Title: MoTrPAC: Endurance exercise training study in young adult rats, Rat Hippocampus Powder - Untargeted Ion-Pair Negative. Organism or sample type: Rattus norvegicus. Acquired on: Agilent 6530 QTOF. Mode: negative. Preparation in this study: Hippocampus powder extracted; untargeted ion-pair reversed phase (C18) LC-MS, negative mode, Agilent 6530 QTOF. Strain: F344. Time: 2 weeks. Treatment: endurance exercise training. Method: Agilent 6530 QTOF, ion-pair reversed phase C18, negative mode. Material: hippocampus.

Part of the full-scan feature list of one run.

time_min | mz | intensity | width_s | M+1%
6.34 | 358.947 | 2.4e3 | 8 | -
6.34 | 660.992 | 1.9e3 | 15 | -
6.34 | 752.953 | 1.6e3 | 13 | -
6.34 | 654.978 | 1.4e3 | 12 | -
6.34 | 640.016 | 1.3e3 | 12 | -
6.34 | 1040.982 | 1.3e3 | 14 | -
6.36 | 872.911 | 1.5e3 | 6 | -
6.36 | 774.937 | 1.2e3 | 13 | -
6.37 | 243.969 | 2.0e3 | 13 | -
6.39 | 243.967 | 1.9e3 | 8 | -
6.39 | 187.042 | 1.2e3 | 5 | -
6.51 | 307.035 | 1.4e3 | 17 | -
6.52 | 406.317 | 2.4e3 | 8 | 32
6.52 | 489.042 | 2.0e3 | 15 | -
6.54 | 531.063 | 1.7e3 | 8 | -
6.54 | 425.065 | 1.3e3 | 9 | -
6.54 | 389.039 | 1.2e3 | 9 | -
6.56 | 419.048 | 2.5e3 | 9 | -
6.57 | 89.025 | 5.1e3 | 13 | -
6.57 | 549.062 | 3.7e3 | 9 | -
6.57 | 579.074 | 3.5e3 | 8 | -
6.57 | 371.037 | 3.2e3 | 8 | -
6.57 | 483.049 | 2.5e3 | 8 | -
6.57 | 801.063 | 1.9e3 | 7 | -
6.57 | 758.972 | 1.6e3 | 7 | -
6.57 | 669.017 | 1.2e3 | 7 | -
6.57 | 471.038 | 1.2e3 | 7 | -
6.57 | 426.994 | 1.2e3 | 5 | -
6.59 | 541.035 | 3.8e3 | 9 | -
6.59 | 611.143 | 1.4e3 | 14 | -
6.59 | 660.995 | 1.4e3 | 7 | -
6.59 | 499.014 | 1.3e3 | 6 | -
6.59 | 229.011 | 1.2e3 | 17 | -
6.59 | 921.022 | 1.2e3 | 7 | -
6.61 | 203.083 | 2.4e3 | 5 | -
6.61 | 358.947 | 2.3e3 | 8 | -
6.61 | 201.038 | 2.1e3 | 7 | -
6.61 | 639.012 | 1.8e3 | 8 | -
6.61 | 1051.950 | 1.5e3 | 15 | -
6.61 | 823.048 | 1.3e3 | 6 | -
6.61 | 130.944 | 1.3e3 | 8 | -
6.61 | 289.032 | 1.2e3 | 11 | -
6.61 | 490.996 | 1.1e3 | 5 | -
6.61 | 191.020 | 1.1e3 | 6 | -
6.62 | 96.970 | 2.4e3 | 7 | -
6.62 | 319.044 | 1.5e3 | 9 | -
6.62 | 780.953 | 1.4e3 | 5 | -
6.64 | 525.072 | 2.8e3 | 9 | -
6.64 | 509.086 | 2.0e3 | 4 | -
6.64 | 116.929 | 1.9e3 | 7 | -
6.64 | 378.981 | 1.1e3 | 6 | -
6.66 | 356.999 | 1.4e3 | 8 | -
6.66 | 735.030 | 1.3e3 | 5 | -
6.66 | 324.088 | 1.2e3 | 6 | -
6.66 | 265.043 | 1.1e3 | 9 | -
6.67 | 453.019 | 4.5e3 | 11 | -
6.67 | 550.995 | 2.5e3 | 8 | -
6.67 | 744.989 | 2.3e3 | 9 | -
6.67 | 135.030 | 1.6e3 | 9 | -
6.67 | 932.972 | 1.3e3 | 9 | -
6.67 | 582.939 | 1.2e3 | 4 | -
6.69 | 713.048 | 2.8e3 | 6 | -
6.69 | 477.016 | 2.8e3 | 6 | -
6.69 | 491.056 | 2.6e3 | 8 | -
6.69 | 907.045 | 2.5e3 | 9 | -
6.69 | 938.983 | 2.4e3 | 8 | -
6.69 | 917.003 | 2.3e3 | 7 | -
6.69 | 1079.055 | 2.1e3 | 4 | -
6.69 | 647.015 | 2.1e3 | 10 | -
6.69 | 723.010 | 1.9e3 | 6 | -
6.69 | 461.047 | 1.9e3 | 8 | -
6.69 | 350.979 | 1.8e3 | 8 | -
6.69 | 640.999 | 1.6e3 | 8 | -
6.69 | 1101.037 | 1.5e3 | 4 | -
6.69 | 685.051 | 1.5e3 | 5 | -
6.69 | 366.006 | 1.4e3 | 9 | -
6.69 | 813.008 | 1.3e3 | 9 | -
6.69 | 776.937 | 1.3e3 | 10 | -
6.71 | 850.970 | 3.4e3 | 8 | -
6.71 | 1110.996 | 2.4e3 | 8 | 41
6.71 | 1013.022 | 2.4e3 | 8 | -
6.71 | 1007.008 | 2.1e3 | 6 | -
6.71 | 1104.986 | 1.7e3 | 7 | -
6.71 | 437.056 | 1.6e3 | 4 | -
6.71 | 401.025 | 1.4e3 | 10 | -
6.71 | 885.061 | 1.3e3 | 10 | -
6.71 | 1089.016 | 1.3e3 | 5 | -
6.71 | 1126.966 | 1.2e3 | 6 | 66
6.71 | 1142.948 | 1.1e3 | 7 | -
6.71 | 1024.985 | 1.1e3 | 9 | -
6.72 | 78.960 | 5.0e3 | 9 | -
6.72 | 552.984 | 4.8e3 | 7 | -
6.72 | 897.008 | 4.1e3 | 6 | 26
6.72 | 1185.036 | 3.8e3 | 6 | 34
6.72 | 746.980 | 3.7e3 | 8 | -
6.72 | 386.985 | 3.0e3 | 7 | -
6.72 | 440.992 | 2.9e3 | 8 | -
6.72 | 1119.003 | 2.8e3 | 8 | -
6.72 | 1194.998 | 2.7e3 | 6 | -
6.72 | 1179.017 | 2.7e3 | 6 | -
6.72 | 1075.036 | 2.6e3 | 9 | -
6.72 | 822.973 | 2.4e3 | 8 | -
6.72 | 985.024 | 2.1e3 | 6 | -
6.72 | 666.057 | 2.0e3 | 7 | -
6.72 | 1069.021 | 2.0e3 | 5 | -
6.72 | 1001.004 | 2.0e3 | 7 | -
6.72 | 1188.984 | 1.4e3 | 7 | 46
6.72 | 492.981 | 1.3e3 | 9 | -
6.72 | 764.948 | 1.1e3 | 6 | -
6.72 | 560.081 | 1.1e3 | 6 | -
6.72 | 1163.051 | 1.1e3 | 6 | -
6.74 | 828.988 | 5.1e3 | 8 | -
6.74 | 724.996 | 4.3e3 | 6 | -
6.74 | 1112.987 | 3.6e3 | 8 | 29
6.74 | 1016.969 | 3.6e3 | 8 | 34
6.74 | 1038.949 | 3.3e3 | 8 | -
6.74 | 844.956 | 2.5e3 | 8 | -
6.74 | 574.966 | 2.2e3 | 7 | -
6.74 | 650.960 | 2.0e3 | 8 | -
6.74 | 936.963 | 1.6e3 | 6 | -
6.74 | 994.983 | 1.5e3 | 9 | -
6.74 | 1130.959 | 1.5e3 | 6 | 54
6.74 | 268.982 | 1.4e3 | 9 | -
6.74 | 1108.980 | 1.4e3 | 5 | -
6.74 | 834.997 | 1.4e3 | 7 | -
6.74 | 742.970 | 1.3e3 | 4 | -
6.74 | 592.938 | 1.3e3 | 4 | -
6.74 | 398.940 | 1.2e3 | 6 | -
6.74 | 958.956 | 1.1e3 | 8 | -
6.74 | 341.005 | 1.1e3 | 6 | -
6.76 | 1022.984 | 4.6e3 | 8 | 23
6.76 | 752.995 | 3.1e3 | 8 | -
6.76 | 672.942 | 2.3e3 | 8 | -
6.76 | 946.989 | 2.0e3 | 7 | -
6.76 | 1134.969 | 1.8e3 | 8 | -
6.76 | 754.953 | 1.7e3 | 9 | -
6.76 | 580.980 | 1.7e3 | 7 | -
6.76 | 1136.931 | 1.7e3 | 8 | -
6.76 | 363.035 | 1.3e3 | 12 | -
6.76 | 1120.978 | 1.2e3 | 9 | -
6.76 | 570.282 | 1.1e3 | 7 | -
6.77 | 656.974 | 4.5e3 | 9 | -
6.77 | 940.975 | 2.5e3 | 9 | -
6.77 | 1044.966 | 2.1e3 | 8 | -
6.77 | 570.954 | 1.9e3 | 6 | -
6.77 | 678.956 | 1.7e3 | 7 | -
6.77 | 866.936 | 1.6e3 | 9 | -
6.77 | 1060.934 | 1.6e3 | 9 | -
6.77 | 872.953 | 1.4e3 | 9 | -
6.77 | 948.950 | 1.4e3 | 10 | -
6.77 | 1037.933 | 1.3e3 | 15 | -
6.77 | 962.952 | 1.2e3 | 9 | -
6.77 | 380.983 | 1.2e3 | 7 | -
6.77 | 768.962 | 1.1e3 | 7 | -
6.79 | 485.015 | 2.3e3 | 5 | -
6.79 | 679.005 | 1.4e3 | 6 | -
6.79 | 297.036 | 1.4e3 | 4 | -
6.79 | 506.996 | 1.2e3 | 6 | -
6.79 | 1140.981 | 1.1e3 | 7 | -
6.79 | 1024.037 | 1.1e3 | 8 | -
6.81 | 792.042 | 3.7e3 | 4 | -
6.81 | 411.079 | 2.0e3 | 3 | -
6.81 | 103.041 | 1.7e3 | 6 | -
6.81 | 1076.041 | 1.4e3 | 3 | -
6.82 | 1099.125 | 4.7e3 | 6 | 40
6.82 | 770.063 | 4.6e3 | 4 | 31
6.82 | 760.101 | 4.1e3 | 4 | -
6.82 | 688.050 | 4.0e3 | 3 | -
6.82 | 851.119 | 2.9e3 | 3 | -
6.82 | 863.077 | 2.6e3 | 4 | 43
6.82 | 1035.089 | 2.5e3 | 3 | -
6.82 | 860.064 | 2.4e3 | 3 | -
6.82 | 1196.146 | 2.2e3 | 3 | -
6.82 | 534.011 | 2.0e3 | 4 | -
6.82 | 620.030 | 2.0e3 | 4 | -
6.82 | 1176.169 | 1.6e3 | 12 | -
6.82 | 1037.086 | 1.1e3 | 5 | -
6.84 | 1158.203 | 4.7e3 | 5 | -
6.84 | 1130.205 | 4.0e3 | 6 | 54
6.84 | 895.171 | 3.2e3 | 6 | -
6.84 | 1170.158 | 3.0e3 | 8 | -
6.84 | 580.121 | 3.0e3 | 5 | -
6.84 | 1160.193 | 2.6e3 | 4 | -
6.84 | 843.089 | 2.4e3 | 8 | -
6.84 | 921.096 | 2.3e3 | 6 | -
6.84 | 1190.254 | 2.2e3 | 8 | -
6.84 | 1084.169 | 1.9e3 | 12 | -
6.84 | 350.041 | 1.9e3 | 8 | -
6.84 | 1114.736 | 1.8e3 | 5 | 162
6.84 | 1056.172 | 1.7e3 | 12 | -
6.84 | 842.097 | 1.6e3 | 10 | -
6.84 | 1020.123 | 1.6e3 | 12 | -
6.84 | 1189.252 | 1.5e3 | 4 | -
6.84 | 1163.726 | 1.5e3 | 6 | -
6.84 | 448.072 | 1.4e3 | 4 | -
6.84 | 508.102 | 1.3e3 | 12 | -
6.84 | 988.194 | 1.2e3 | 8 | -
6.86 | 1062.185 | 4.5e3 | 13 | 55
6.86 | 1114.238 | 4.1e3 | 7 | 72
6.86 | 1181.772 | 2.6e3 | 5 | 84
6.86 | 254.078 | 2.5e3 | 10 | -
6.86 | 1092.256 | 2.4e3 | 7 | 75
6.86 | 999.147 | 2.4e3 | 12 | -
6.86 | 1134.764 | 2.3e3 | 8 | -
6.86 | 1103.747 | 2.2e3 | 6 | 85
6.86 | 1144.756 | 2.0e3 | 6 | -
6.86 | 739.040 | 1.7e3 | 12 | -
6.86 | 1041.204 | 1.5e3 | 10 | 74
6.86 | 1148.178 | 1.5e3 | 7 | -
6.86 | 1066.227 | 1.5e3 | 8 | 89
6.86 | 691.062 | 1.3e3 | 12 | -
6.86 | 1055.235 | 1.2e3 | 4 | 92
6.87 | 1170.784 | 4.5e3 | 6 | 110
6.87 | 986.188 | 3.0e3 | 11 | -
6.87 | 143.047 | 2.5e3 | 9 | -
6.87 | 325.991 | 2.4e3 | 13 | -
6.87 | 667.080 | 1.9e3 | 10 | -
6.87 | 1153.235 | 1.9e3 | 5 | -
6.87 | 740.035 | 1.6e3 | 10 | -
6.87 | 386.005 | 1.5e3 | 7 | -
6.87 | 738.042 | 1.3e3 | 6 | -
6.87 | 767.057 | 1.3e3 | 7 | -
6.87 | 735.051 | 1.2e3 | 7 | -
6.87 | 743.041 | 1.1e3 | 7 | -
6.87 | 1135.264 | 1.1e3 | 8 | -
6.89 | 191.020 | 4.9e3 | 8 | -
6.89 | 1073.785 | 4.0e3 | 7 | 113
6.89 | 1084.777 | 3.7e3 | 6 | 78
6.89 | 1122.771 | 3.5e3 | 6 | 107
6.89 | 1000.144 | 3.0e3 | 11 | -
6.89 | 920.244 | 2.6e3 | 7 | 50
6.89 | 741.040 | 2.1e3 | 8 | -
6.89 | 1189.758 | 1.8e3 | 8 | -
6.89 | 1095.764 | 1.7e3 | 6 | 86
6.89 | 388.001 | 1.4e3 | 6 | -
6.91 | 998.146 | 4.7e3 | 12 | -
6.91 | 1037.199 | 3.4e3 | 10 | 46
6.91 | 1040.203 | 3.0e3 | 10 | -
6.91 | 288.067 | 2.3e3 | 9 | -
6.91 | 129.020 | 2.1e3 | 6 | -
6.91 | 1140.772 | 2.0e3 | 6 | 94
6.91 | 666.075 | 1.9e3 | 10 | -
6.91 | 1151.762 | 1.9e3 | 5 | -
6.92 | 749.086 | 3.4e3 | 12 | 48
6.92 | 1054.216 | 2.5e3 | 5 | -
6.92 | 653.117 | 2.4e3 | 10 | -
6.92 | 473.990 | 2.2e3 | 10 | -
6.92 | 1133.764 | 2.2e3 | 8 | 107
6.92 | 1130.279 | 1.5e3 | 5 | 98
6.92 | 495.086 | 1.3e3 | 9 | -
6.92 | 260.090 | 1.2e3 | 8 | -
6.94 | 730.113 | 3.6e3 | 12 | -
6.94 | 612.064 | 3.2e3 | 9 | -
6.94 | 1070.181 | 2.9e3 | 7 | 38
6.94 | 300.050 | 2.1e3 | 20 | -
6.94 | 1132.122 | 2.0e3 | 8 | -
6.94 | 361.997 | 1.7e3 | 12 | -
6.94 | 935.114 | 1.6e3 | 8 | -
6.94 | 667.128 | 1.5e3 | 9 | -
6.94 | 324.088 | 1.4e3 | 13 | -
6.94 | 1075.115 | 1.3e3 | 8 | -
6.94 | 987.193 | 1.2e3 | 10 | -
6.94 | 314.065 | 1.2e3 | 13 | -
6.94 | 650.018 | 1.1e3 | 9 | -
6.96 | 476.076 | 5.2e3 | 13 | -
6.96 | 552.044 | 4.9e3 | 9 | -
6.96 | 941.130 | 4.0e3 | 9 | 34
6.96 | 1098.182 | 3.7e3 | 8 | 50
6.96 | 1092.166 | 3.4e3 | 8 | -
6.96 | 936.199 | 2.7e3 | 7 | 33
6.96 | 875.090 | 2.2e3 | 8 | -
6.96 | 1188.196 | 2.1e3 | 6 | -
6.96 | 288.121 | 2.0e3 | 8 | -
6.96 | 1110.137 | 1.9e3 | 5 | -
6.96 | 621.149 | 1.8e3 | 8 | -
6.96 | 1059.178 | 1.7e3 | 11 | -
6.96 | 595.205 | 1.7e3 | 5 | -
6.96 | 498.056 | 1.4e3 | 10 | -
6.96 | 805.139 | 1.3e3 | 8 | -
6.97 | 456.018 | 4.2e3 | 9 | -
6.97 | 1031.990 | 3.8e3 | 12 | 27
6.97 | 448.112 | 2.9e3 | 8 | -
6.97 | 785.084 | 2.7e3 | 8 | -
6.97 | 753.181 | 2.5e3 | 8 | -
6.97 | 629.114 | 2.4e3 | 9 | -
6.97 | 883.061 | 2.1e3 | 9 | -
6.97 | 1009.065 | 1.7e3 | 5 | -
6.97 | 979.085 | 1.7e3 | 8 | -
6.97 | 963.116 | 1.6e3 | 6 | -
6.97 | 178.885 | 1.6e3 | 10 | -
6.97 | 803.056 | 1.5e3 | 8 | -
6.97 | 1094.164 | 1.3e3 | 7 | -
6.97 | 611.145 | 1.2e3 | 37 | -
6.97 | 628.031 | 1.2e3 | 9 | -
6.99 | 897.077 | 5.2e3 | 6 | 28
6.99 | 568.011 | 4.6e3 | 9 | 22
6.99 | 686.021 | 4.6e3 | 9 | 26
6.99 | 755.102 | 4.4e3 | 12 | 35
6.99 | 903.093 | 4.1e3 | 7 | 38
6.99 | 210.911 | 3.5e3 | 11 | -
6.99 | 1015.086 | 3.0e3 | 8 | 42
6.99 | 865.162 | 2.4e3 | 5 | -
6.99 | 791.100 | 2.1e3 | 9 | -
6.99 | 889.075 | 2.1e3 | 8 | -
6.99 | 1031.051 | 1.9e3 | 7 | -
6.99 | 957.096 | 1.8e3 | 10 | -
6.99 | 1114.150 | 1.8e3 | 8 | -
6.99 | 719.956 | 1.7e3 | 8 | -
6.99 | 1196.162 | 1.7e3 | 9 | 64
6.99 | 484.914 | 1.6e3 | 8 | -
6.99 | 1037.068 | 1.5e3 | 8 | -
6.99 | 995.056 | 1.5e3 | 7 | -
6.99 | 937.030 | 1.4e3 | 7 | 78
6.99 | 1143.045 | 1.4e3 | 6 | -
6.99 | 316.096 | 1.3e3 | 4 | -
6.99 | 861.073 | 1.3e3 | 15 | -
6.99 | 304.982 | 1.2e3 | 11 | -
6.99 | 1134.119 | 1.1e3 | 7 | -
7.01 | 446.098 | 4.6e3 | 8 | 24
7.01 | 110.986 | 3.8e3 | 17 | -
7.01 | 672.003 | 3.7e3 | 7 | -
7.01 | 589.993 | 3.0e3 | 7 | -
7.01 | 244.960 | 2.7e3 | 11 | -
7.01 | 1001.071 | 2.5e3 | 7 | 43
7.01 | 708.003 | 2.4e3 | 8 | -
7.01 | 819.997 | 2.3e3 | 10 | -
7.01 | 919.061 | 2.2e3 | 8 | -
7.01 | 680.001 | 2.2e3 | 9 | -
7.01 | 560.011 | 2.1e3 | 11 | -
7.01 | 701.985 | 2.0e3 | 7 | -
7.01 | 746.040 | 1.9e3 | 8 | -
7.01 | 356.953 | 1.8e3 | 10 | -
7.01 | 805.981 | 1.8e3 | 7 | -
7.01 | 1165.031 | 1.7e3 | 5 | -
7.01 | 634.049 | 1.6e3 | 10 | -
7.01 | 687.969 | 1.6e3 | 5 | -
7.01 | 222.978 | 1.5e3 | 14 | -
7.01 | 553.995 | 1.4e3 | 10 | -
7.01 | 947.957 | 1.4e3 | 6 | -
7.01 | 410.061 | 1.4e3 | 19 | -
7.01 | 1149.067 | 1.4e3 | 6 | -
7.01 | 1127.098 | 1.3e3 | 6 | -
7.01 | 1113.070 | 1.3e3 | 4 | -
7.01 | 1053.032 | 1.2e3 | 5 | -
7.01 | 723.970 | 1.2e3 | 7 | -
7.02 | 693.990 | 2.0e3 | 8 | -
7.02 | 96.971 | 1.9e3 | 21 | -
7.02 | 835.963 | 1.7e3 | 6 | -
7.02 | 799.962 | 1.5e3 | 6 | -
7.02 | 596.903 | 1.5e3 | 6 | -
7.02 | 813.977 | 1.4e3 | 9 | -
7.02 | 953.972 | 1.2e3 | 8 | -
7.04 | 596.010 | 2.2e3 | 10 | -
7.04 | 550.114 | 2.2e3 | 6 | -
7.04 | 362.991 | 2.1e3 | 7 | -
7.04 | 378.937 | 2.0e3 | 8 | -
7.04 | 692.055 | 1.7e3 | 8 | -
7.04 | 476.914 | 1.4e3 | 6 | -
7.06 | 474.980 | 1.8e3 | 8 | -
7.06 | 572.095 | 1.7e3 | 6 | -
7.06 | 624.913 | 1.4e3 | 5 | -
7.07 | 341.006 | 1.5e3 | 12 | -
7.11 | 672.260 | 3.2e3 | 5 | -
7.11 | 496.963 | 2.1e3 | 7 | -
7.11 | 243.028 | 1.2e3 | 10 | -
7.11 | 381.006 | 1.2e3 | 7 | -
7.11 | 372.960 | 1.1e3 | 9 | -
7.12 | 229.012 | 5.2e3 | 17 | -
7.12 | 347.104 | 3.3e3 | 7 | -
7.12 | 454.960 | 1.8e3 | 4 | -
7.12 | 608.957 | 1.2e3 | 9 | -
7.12 | 686.157 | 1.2e3 | 15 | -
7.12 | 459.032 | 1.2e3 | 12 | -
7.14 | 1010.212 | 3.4e3 | 4 | -
7.14 | 991.165 | 2.7e3 | 4 | -
7.14 | 894.050 | 2.6e3 | 7 | 33
7.14 | 1028.029 | 1.6e3 | 4 | -
7.14 | 812.049 | 1.3e3 | 7 | -
7.14 | 346.296 | 1.2e3 | 26 | -
7.16 | 906.135 | 4.6e3 | 7 | 49
7.16 | 914.102 | 2.5e3 | 9 | -
7.16 | 818.059 | 2.0e3 | 9 | 44
7.16 | 652.045 | 2.0e3 | 8 | -
7.16 | 328.938 | 1.9e3 | 17 | -
7.16 | 856.101 | 1.7e3 | 10 | -
7.16 | 908.074 | 1.5e3 | 5 | -
7.17 | 698.079 | 4.3e3 | 10 | 36
7.17 | 468.129 | 3.7e3 | 9 | 24
7.17 | 1086.137 | 1.9e3 | 7 | -
7.17 | 319.044 | 1.6e3 | 7 | -
7.17 | 832.098 | 1.3e3 | 7 | -
7.17 | 1131.235 | 1.1e3 | 7 | -
7.19 | 1051.947 | 4.7e3 | 8 | 37
7.19 | 576.030 | 4.2e3 | 10 | 29
7.19 | 966.000 | 2.2e3 | 6 | -
7.19 | 820.090 | 2.2e3 | 11 | 40
7.19 | 1062.017 | 2.0e3 | 8 | -
7.19 | 1023.620 | 1.7e3 | 6 | -
7.19 | 809.155 | 1.5e3 | 10 | -
7.19 | 559.029 | 1.2e3 | 6 | -
